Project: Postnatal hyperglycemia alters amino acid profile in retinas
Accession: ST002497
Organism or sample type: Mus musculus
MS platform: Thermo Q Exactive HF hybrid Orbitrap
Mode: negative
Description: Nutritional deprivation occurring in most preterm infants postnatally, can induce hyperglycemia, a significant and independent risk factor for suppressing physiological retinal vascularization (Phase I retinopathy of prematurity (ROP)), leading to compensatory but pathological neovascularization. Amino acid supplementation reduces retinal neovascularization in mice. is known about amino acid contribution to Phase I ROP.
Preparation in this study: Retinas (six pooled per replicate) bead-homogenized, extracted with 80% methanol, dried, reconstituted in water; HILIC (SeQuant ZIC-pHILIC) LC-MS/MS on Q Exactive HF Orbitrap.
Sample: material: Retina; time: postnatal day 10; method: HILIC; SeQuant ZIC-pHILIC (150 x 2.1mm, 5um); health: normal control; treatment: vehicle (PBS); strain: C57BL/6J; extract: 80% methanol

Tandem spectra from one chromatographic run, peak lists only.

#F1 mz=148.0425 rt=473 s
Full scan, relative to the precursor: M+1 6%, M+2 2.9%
62.6801 100
72.1217 85
115.6867 84

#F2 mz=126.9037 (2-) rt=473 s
52.2644 1
64.5235 1
106.5948 1
123.1560 1
124.2511 1
126.9038 100

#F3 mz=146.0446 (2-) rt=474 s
52.1297 16
59.2272 17
62.3288 17
74.0234 100
84.0438 21
89.3922 16
98.0230 23
115.4457 17
116.0342 50
144.2366 17

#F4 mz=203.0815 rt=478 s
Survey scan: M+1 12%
72.0077 19
74.0235 23
116.0494 80
124.8812 2
133.8890 2
142.0653 22
157.1381 2
159.0916 26
173.0570 2
186.0544 5
203.0817 100

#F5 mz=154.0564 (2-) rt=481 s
51.0945 29
54.2952 33
56.1470 35
58.6873 30
73.9405 31
79.0549 39
89.2744 32
115.4000 34
127.6550 34
134.9062 38
154.0567 100

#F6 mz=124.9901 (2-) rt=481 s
61.0972 3
71.9820 3
77.4827 3
79.9561 95
94.7936 3
94.9795 52
106.9797 11
124.9903 100

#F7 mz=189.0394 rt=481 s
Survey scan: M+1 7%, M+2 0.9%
58.0049 3
68.9971 4
71.0127 2
73.0284 2
82.9755 2
85.9998 4
99.0076 17
129.0181 100
133.8932 3
174.0161 25
189.0395 30

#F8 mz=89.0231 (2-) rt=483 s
56.0925 8
89.0232 100
96.9283 9

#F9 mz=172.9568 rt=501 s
76.9687 7
154.9463 100
172.9569 11

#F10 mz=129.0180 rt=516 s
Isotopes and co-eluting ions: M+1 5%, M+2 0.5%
55.2943 67
67.0177 100
75.4606 70
102.7704 62
115.4480 69

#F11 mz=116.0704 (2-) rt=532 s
63.1364 9
78.0386 10
93.1499 7
116.0705 100
133.8940 10

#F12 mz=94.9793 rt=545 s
76.9688 100
94.9794 28

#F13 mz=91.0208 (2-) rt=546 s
50.3244 2
53.5600 3
58.0080 2
59.9660 17
61.3885 3
74.9895 100
75.9607 4
91.0209 11
93.0001 46

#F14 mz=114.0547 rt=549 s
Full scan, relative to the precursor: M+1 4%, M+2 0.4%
50.7908 4
68.8392 4
81.5042 4
87.4905 4
114.0549 100

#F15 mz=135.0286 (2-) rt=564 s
56.5684 3
59.0127 10
60.1063 2
71.0127 5
72.9917 14
75.0075 100
80.7568 2
80.9765 2
117.0183 7
130.8946 3
135.0287 37

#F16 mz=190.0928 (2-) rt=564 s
53.9066 2
57.0733 3
62.6796 3
65.0996 3
75.0116 19
78.1028 2
78.2946 2
78.9946 2
88.3873 2
97.6305 3
99.0535 15
115.8969 2
127.0757 22
172.0693 54
190.0930 100

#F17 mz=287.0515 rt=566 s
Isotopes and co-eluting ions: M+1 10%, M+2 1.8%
111.0188 100
213.7644 10

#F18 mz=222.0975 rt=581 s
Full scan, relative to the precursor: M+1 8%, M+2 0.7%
57.0332 12
60.9918 100
73.0281 26
84.8904 9
101.0234 86
130.0505 12
166.8509 10
215.2587 56

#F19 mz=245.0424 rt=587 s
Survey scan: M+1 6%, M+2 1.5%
78.9578 85
96.9683 5
133.9351 2
152.9948 62
157.1365 2
166.0744 2
171.0054 22
245.0427 100

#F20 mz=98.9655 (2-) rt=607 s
55.9117 56
55.9904 63
60.9919 100
65.9294 62
71.0124 75
78.2991 59
88.6951 66
111.6591 58
112.0947 58

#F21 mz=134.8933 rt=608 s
75.0073 4
78.8866 1
99.9245 10
134.8934 100

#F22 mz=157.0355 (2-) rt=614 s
51.4389 7
59.0237 11
62.9562 6
71.0238 10
84.5427 6
97.0031 100
99.1477 6
114.0296 81

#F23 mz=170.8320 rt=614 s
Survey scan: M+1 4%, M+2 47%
54.0772 2
55.0487 2
71.9071 2
170.8324 100

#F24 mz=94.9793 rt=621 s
76.9688 100
94.9794 28

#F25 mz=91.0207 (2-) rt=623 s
51.6695 3
59.7145 2
59.9660 17
68.3501 3
74.9895 100
75.9610 7
83.2395 3
87.7175 3
91.0210 6
93.0001 58
102.5404 3
105.6360 3

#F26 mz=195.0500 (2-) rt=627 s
57.0334 2
59.0125 14
71.0126 6
72.9917 4
75.0075 62
87.0076 7
89.0231 7
99.0077 7
110.2891 2
115.4428 2
129.0182 20
141.0189 2
157.1332 2
159.0289 3
161.1852 2
177.0395 25
195.0502 100
210.8136 2

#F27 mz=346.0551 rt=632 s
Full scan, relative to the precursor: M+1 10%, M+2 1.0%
78.9578 100
96.9684 18
107.0352 2
134.0460 10
150.9790 2
211.0006 2
212.8440 5
346.0554 81

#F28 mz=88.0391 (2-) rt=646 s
51.0194 7
88.0391 100

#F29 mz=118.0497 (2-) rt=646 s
50.4181 13
55.7611 9
58.7573 8
72.0079 57
74.0235 100
88.3866 11
118.0502 15

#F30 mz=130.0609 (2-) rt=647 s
88.0391 100
100.5686 6
109.3955 6
116.9393 6
128.0349 31

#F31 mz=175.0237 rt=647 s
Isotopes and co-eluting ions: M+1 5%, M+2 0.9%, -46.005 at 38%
59.0126 17
71.0126 31
72.9918 4
87.0075 48
115.0025 100
175.0239 36

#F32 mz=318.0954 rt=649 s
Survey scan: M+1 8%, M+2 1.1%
60.9918 15
78.9578 57
96.9685 8
125.0000 10
152.9950 8
171.0055 100
182.0573 4
197.0209 17
218.2442 5
226.0475 3
256.0954 5

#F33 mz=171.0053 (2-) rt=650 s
78.9578 100
96.9685 6
171.0056 19

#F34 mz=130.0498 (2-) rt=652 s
84.0438 3
88.0392 100
128.0339 11
130.0498 22

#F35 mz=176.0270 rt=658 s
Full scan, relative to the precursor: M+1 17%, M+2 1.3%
56.9431 3
59.0127 22
60.0160 12
71.0127 21
72.0160 23
87.0075 37
88.0108 40
115.0026 56
116.0059 100
135.1293 3
176.0272 65

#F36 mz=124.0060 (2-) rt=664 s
79.9561 100
106.9795 3
124.0061 85

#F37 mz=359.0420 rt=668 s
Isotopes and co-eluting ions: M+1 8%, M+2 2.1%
61.0091 2
67.0177 2
83.0125 6
87.0074 4
95.0124 6
113.0236 2
115.0027 2
133.8888 1
139.0023 7
157.0131 3
157.1308 1
175.0235 5
186.9938 2
201.0204 50
212.7720 13
219.0304 4
341.0327 4
359.0426 100

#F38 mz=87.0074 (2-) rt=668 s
56.5682 39
61.5464 36
63.7115 32
72.1313 38
87.0076 100
90.7795 35
93.1164 35

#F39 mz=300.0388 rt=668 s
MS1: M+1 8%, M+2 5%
61.9424 3
71.0124 3
79.9561 35
87.0075 5
115.0029 6
124.0062 100
175.0240 46
280.3240 3

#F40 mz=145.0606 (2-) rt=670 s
66.8536 23
74.0235 25
84.0441 26
100.5625 20
109.0398 60
127.0500 100
128.0342 46
145.0614 81

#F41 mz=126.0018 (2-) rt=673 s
66.9647 2
81.9519 100
81.9601 16
108.9754 3
126.0018 81

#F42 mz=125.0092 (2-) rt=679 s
79.9561 100
80.9555 29
125.0104 68

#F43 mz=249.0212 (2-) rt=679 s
79.9561 29
124.0061 100

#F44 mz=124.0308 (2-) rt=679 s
79.9561 100
106.9798 2

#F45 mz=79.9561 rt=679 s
63.9181 2
69.7468 2
74.3164 2
78.2940 2
79.9560 100

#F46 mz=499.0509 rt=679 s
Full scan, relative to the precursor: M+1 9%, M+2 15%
79.9561 24
124.0061 100
249.0218 63
374.0343 10

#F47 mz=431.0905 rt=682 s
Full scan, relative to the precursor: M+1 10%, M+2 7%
79.9561 31
124.0061 48
128.0341 9
143.0451 13
160.0065 6
177.0330 2
179.0456 5
210.0882 5
216.7729 5
254.0777 8
272.0885 8
288.0655 2
306.0764 100
431.0885 3

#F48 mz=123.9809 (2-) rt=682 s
79.9561 100
106.9796 2

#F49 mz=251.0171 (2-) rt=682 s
58.6116 3
62.1340 4
66.2022 3
79.6448 3
79.9562 35
81.9518 27
99.3182 3
124.0063 100
126.0019 87
217.4357 12

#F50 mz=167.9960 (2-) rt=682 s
71.7285 3
77.6624 2
79.9561 30
95.0554 3
98.1880 3
124.0062 100
171.4988 3
189.0006 3

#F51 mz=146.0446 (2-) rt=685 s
57.7394 11
59.7072 10
73.0478 13
102.0547 100
115.8339 9
128.0342 60
128.0543 19
131.1511 9
146.0452 22

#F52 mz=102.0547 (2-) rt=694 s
53.3076 13
79.7535 13
88.3859 14
102.0547 100
110.9467 13

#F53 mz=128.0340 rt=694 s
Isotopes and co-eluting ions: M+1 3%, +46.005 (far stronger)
63.5320 8
65.3917 7
74.1792 8
101.5084 7
115.1570 7
128.0341 100

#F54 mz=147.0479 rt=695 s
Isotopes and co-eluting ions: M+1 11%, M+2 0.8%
102.0548 29
103.0581 100
129.0380 87
147.0482 40

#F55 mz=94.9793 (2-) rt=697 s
76.9688 100
94.9793 27

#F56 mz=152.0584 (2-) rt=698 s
56.5677 3
69.8381 3
77.8441 3
78.9578 5
84.3385 3
85.4226 3
88.3858 3
96.9684 6
102.2400 3
104.8867 3
107.0653 100
130.4668 3
134.0480 57
152.0586 45
164.2676 3
173.1560 3

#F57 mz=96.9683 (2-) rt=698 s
76.9687 3
78.9578 100
96.9684 11

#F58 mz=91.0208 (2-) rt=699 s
53.5538 2
56.2772 3
59.9660 16
74.9895 100
75.9611 3
79.4886 2
82.0535 2
88.2884 2
91.0210 8
93.0001 53
94.9294 2

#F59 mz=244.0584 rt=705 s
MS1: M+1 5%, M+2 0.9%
60.9918 60
78.9578 92
95.9606 29
96.9684 100
122.9842 17
123.9921 2
152.0105 8

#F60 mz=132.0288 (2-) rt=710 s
71.0126 19
72.0079 3
88.0391 100
114.0185 5
115.0024 25
132.0291 33

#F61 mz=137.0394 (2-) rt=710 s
70.9145 6
71.0729 7
74.0225 12
84.4395 5
92.0462 100
113.9396 6
118.7115 6
119.0159 24
119.0292 10
125.3112 5
137.0400 39

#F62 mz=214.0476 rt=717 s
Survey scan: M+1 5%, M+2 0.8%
78.9578 99
140.0107 68
152.9948 22
214.0478 100

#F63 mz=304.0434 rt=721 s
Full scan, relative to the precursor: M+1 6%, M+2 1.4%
78.9578 61
132.0297 8
157.1297 6
171.0055 100
254.0918 6
276.2479 5

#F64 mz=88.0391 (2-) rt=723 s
55.6072 27
62.6813 29
62.7846 24
70.6964 27
84.4661 30
88.0390 100
104.8467 30

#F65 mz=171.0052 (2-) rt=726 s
78.9578 100
96.9681 5
171.0058 18

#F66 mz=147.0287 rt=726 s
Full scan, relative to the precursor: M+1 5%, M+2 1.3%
57.0332 31
59.0126 30
64.9894 20
129.0175 100

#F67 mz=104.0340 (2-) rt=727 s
61.0275 9
64.2523 9
65.2663 8
72.0079 59
74.0235 100
104.0343 29

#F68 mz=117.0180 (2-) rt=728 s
51.3098 3
73.0282 100
73.7150 4
99.0077 8
117.0177 16
121.2003 3
122.8261 4
133.8901 4

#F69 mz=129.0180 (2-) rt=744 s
51.2839 58
56.5681 75
57.0334 81
67.0179 100
85.0285 77
90.2885 61
138.5030 60

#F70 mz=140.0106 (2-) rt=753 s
58.3095 3
64.6487 3
66.2722 3
78.9578 100
100.6871 3
120.1591 4
140.0107 3
155.7876 3

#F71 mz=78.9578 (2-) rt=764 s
69.8382 1
78.9578 100

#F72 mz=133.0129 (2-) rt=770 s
53.5847 4
67.3490 3
68.0811 4
69.7589 4
70.5827 4
71.0126 63
72.6494 4
72.9917 14
88.3555 4
89.0230 10
90.7360 4
95.2551 4
115.0024 100
127.0961 4
133.0130 28

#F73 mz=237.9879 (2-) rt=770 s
50.6837 3
63.4478 3
69.8349 3
78.9578 100
80.7356 2
81.9678 3
88.0257 3
96.9683 69
140.0107 66
151.3115 3
186.9967 4
213.1861 36
228.9746 3

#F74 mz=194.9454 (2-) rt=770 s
78.9578 67
96.9683 100
158.9241 5
176.9351 12
